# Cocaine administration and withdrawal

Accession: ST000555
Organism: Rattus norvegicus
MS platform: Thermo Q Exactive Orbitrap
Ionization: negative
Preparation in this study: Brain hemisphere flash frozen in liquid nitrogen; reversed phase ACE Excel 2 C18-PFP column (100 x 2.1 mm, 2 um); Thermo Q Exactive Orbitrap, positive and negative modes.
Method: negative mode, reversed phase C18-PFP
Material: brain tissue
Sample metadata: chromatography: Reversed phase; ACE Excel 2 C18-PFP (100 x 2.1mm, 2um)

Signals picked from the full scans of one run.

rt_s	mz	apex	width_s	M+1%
158	428.9	1.1e4	3	27
158	876.2	8.1e3	2	65
158	875.3	7.2e3	2	-
158	845.1	5.7e3	2	-
158	487.0	1.3e4	2	-
158	823.1	7.4e3	2	-
159	254.1	8.3e3	2	-
159	319.0	8.2e3	2	21
159	501.3	6.7e3	3	-
160	241.2	1.1e4	2	16
160	381.2	1.1e4	2	-
160	576.2	8.0e3	2	-
160	261.2	6.7e3	2	-
161	387.1	2.2e4	2	-
161	444.0	8.7e3	4	-
161	902.4	8.0e3	3	-
161	871.1	7.9e3	5	40
161	271.2	2.0e4	2	20
161	337.1	1.2e4	2	-
162	504.1	7.0e3	4	50
162	571.3	2.3e4	2	25
162	486.1	1.9e4	2	-
162	373.1	1.2e4	3	-
162	471.3	1.2e4	2	31
162	435.3	8.5e3	2	-
162	522.2	7.7e3	3	-
163	860.6	2.8e4	2	34
163	882.8	1.2e4	1	25
163	859.1	8.1e3	5	-
163	837.2	7.7e3	6	85
163	436.1	3.3e4	4	29
163	815.0	3.3e4	4	29
163	853.2	1.8e4	2	26
163	873.0	1.4e4	3	-
163	861.3	8.5e3	3	-
164	828.2	3.2e4	3	-
164	355.1	2.9e4	2	21
164	601.9	2.8e4	2	28
164	814.7	2.2e4	3	43
164	206.6	2.1e4	2	-
164	309.2	1.4e4	2	10
164	338.2	1.1e4	11	-
164	304.1	8.3e3	2	-
164	511.9	1.3e4	4	-
165	242.2	2.0e4	2	20
165	334.2	1.1e4	7	-
165	467.2	8.2e3	3	-
165	792.5	7.1e3	1	-
165	380.2	3.9e4	3	29
165	486.1	1.6e4	2	-
165	363.2	6.4e3	3	32
165	800.7	6.3e3	1	58
166	230.2	1.7e4	2	17
166	359.2	7.6e3	2	-
166	833.0	6.3e3	4	-
166	372.2	6.3e3	3	-
166	858.8	5.7e3	7	71
167	988.0	8.9e3	4	-
167	908.2	5.9e3	4	-
167	487.2	5.8e3	4	-
167	911.5	7.1e3	3	-
168	305.1	1.4e4	2	21
168	388.1	1.1e4	2	-
168	370.1	8.7e3	2	-
168	389.2	5.6e3	3	42
168	410.3	1.7e4	2	31
168	413.4	1.0e4	1	-
168	531.1	9.9e3	3	-
169	379.2	2.1e4	2	-
169	229.0	9.4e3	2	-
169	359.2	7.9e3	4	-
169	245.2	5.6e3	3	-
170	430.2	6.6e3	2	-
170	952.0	6.5e3	4	-
170	522.2	1.6e4	4	29
170	794.0	1.2e4	2	-
170	515.3	9.9e3	3	-
171	354.2	8.3e3	3	-
171	206.0	2.2e4	2	17
172	699.2	1.9e4	2	46
172	465.2	1.7e4	2	-
172	372.2	6.9e3	6	-
172	168.2	6.5e3	2	-
172	340.2	2.0e4	2	19
172	550.8	1.3e4	2	47
172	267.2	1.1e4	2	22
172	897.2	1.1e4	6	-
172	898.9	1.0e4	2	-
172	900.0	9.3e3	2	-
172	497.2	8.7e3	3	-
172	586.2	7.9e3	2	-
172	807.0	7.8e3	3	-
172	387.3	6.9e3	3	-
172	850.6	6.9e3	3	-
172	282.1	6.3e3	2	-
172	881.1	5.9e3	4	-
173	548.7	3.7e4	2	-
173	639.5	1.8e4	5	-
173	388.2	1.6e4	2	-
173	662.0	1.1e4	3	-
173	845.1	1.1e4	3	36
173	636.1	9.8e3	3	-
173	638.1	9.4e3	3	-
173	386.1	8.4e3	3	-
173	389.2	7.2e3	2	-
173	637.2	6.9e3	4	-
173	495.9	6.5e3	2	-
173	429.3	6.4e3	4	-
173	530.6	5.7e3	3	-
173	618.1	3.8e4	2	60
173	330.1	3.8e4	2	15
173	422.2	3.2e4	2	-
173	622.2	2.9e4	2	38
173	423.2	1.8e4	3	-
173	842.1	1.7e4	3	72
173	561.7	1.6e4	3	20
173	641.2	1.5e4	2	-
173	863.0	1.4e4	2	-
173	517.2	1.4e4	1	-
173	657.9	1.3e4	2	-
173	847.7	1.1e4	1	30
173	656.0	1.1e4	2	37
173	634.1	1.1e4	3	-
173	864.7	9.5e3	4	-
173	827.2	9.3e3	3	-
173	861.3	7.9e3	5	-
173	914.2	7.8e3	3	70
173	849.6	7.7e3	3	-
173	856.0	7.6e3	4	-
173	635.1	7.5e3	3	-
173	893.4	7.5e3	2	46
173	344.2	7.5e3	3	-
173	730.2	7.5e3	3	-
173	346.2	7.4e3	3	-
173	890.2	7.2e3	3	-
173	741.1	6.8e3	3	-
173	544.9	6.7e3	3	-
173	469.2	6.7e3	3	-
173	437.2	6.6e3	3	-
173	296.2	6.6e3	3	-
173	587.2	6.6e3	4	-
173	435.1	6.5e3	2	-
173	476.3	6.4e3	2	-
173	860.4	6.3e3	4	-
173	542.2	6.3e3	3	-
173	455.2	6.0e3	2	-
173	314.4	6.0e3	3	-
173	592.3	5.8e3	2	-
173	713.2	5.7e3	3	-
173	373.2	5.7e3	3	-
173	385.3	5.7e3	2	-
173	181.0	3.5e4	2	15
173	642.1	2.2e4	3	45
173	318.2	1.8e4	3	-
173	183.1	1.8e4	3	-
173	328.3	1.6e4	2	36
173	519.0	1.5e4	2	-
173	624.1	1.5e4	1	-
173	839.0	1.4e4	2	-
173	693.9	1.3e4	2	37
173	858.1	1.1e4	3	-
173	660.1	1.0e4	3	-
173	857.2	8.7e3	3	-
173	908.1	7.8e3	3	-
173	520.6	7.7e3	3	-
173	240.2	7.3e3	3	-
173	524.1	7.1e3	2	-
173	786.4	7.0e3	3	-
173	985.1	6.7e3	4	-
173	912.0	6.5e3	5	-
173	954.1	6.4e3	3	-
173	961.3	6.3e3	5	-
173	279.2	6.2e3	3	-
173	546.1	6.1e3	3	-
173	322.1	5.6e3	2	-
174	519.7	3.0e4	1	17
174	509.3	2.5e4	2	32
174	840.0	2.0e4	3	85
174	640.1	1.9e4	3	-
174	692.8	1.9e4	1	-
174	456.2	1.6e4	4	41
174	474.2	1.4e4	3	26
174	644.0	1.2e4	2	57
174	500.4	8.3e3	4	-
174	487.2	7.5e3	1	-
174	760.2	7.3e3	4	-
174	907.0	7.1e3	2	-
174	283.2	6.9e3	5	-
174	178.1	6.7e3	2	-
174	943.9	6.5e3	2	-
174	814.1	6.1e3	3	-
174	568.4	6.0e3	2	-
174	581.1	2.4e4	2	32
174	540.3	1.7e4	2	39
174	804.1	1.6e4	2	-
174	558.6	1.4e4	2	-
174	438.2	1.3e4	2	-
174	560.5	1.2e4	3	26
174	258.2	1.2e4	1	29
174	301.3	9.9e3	4	-
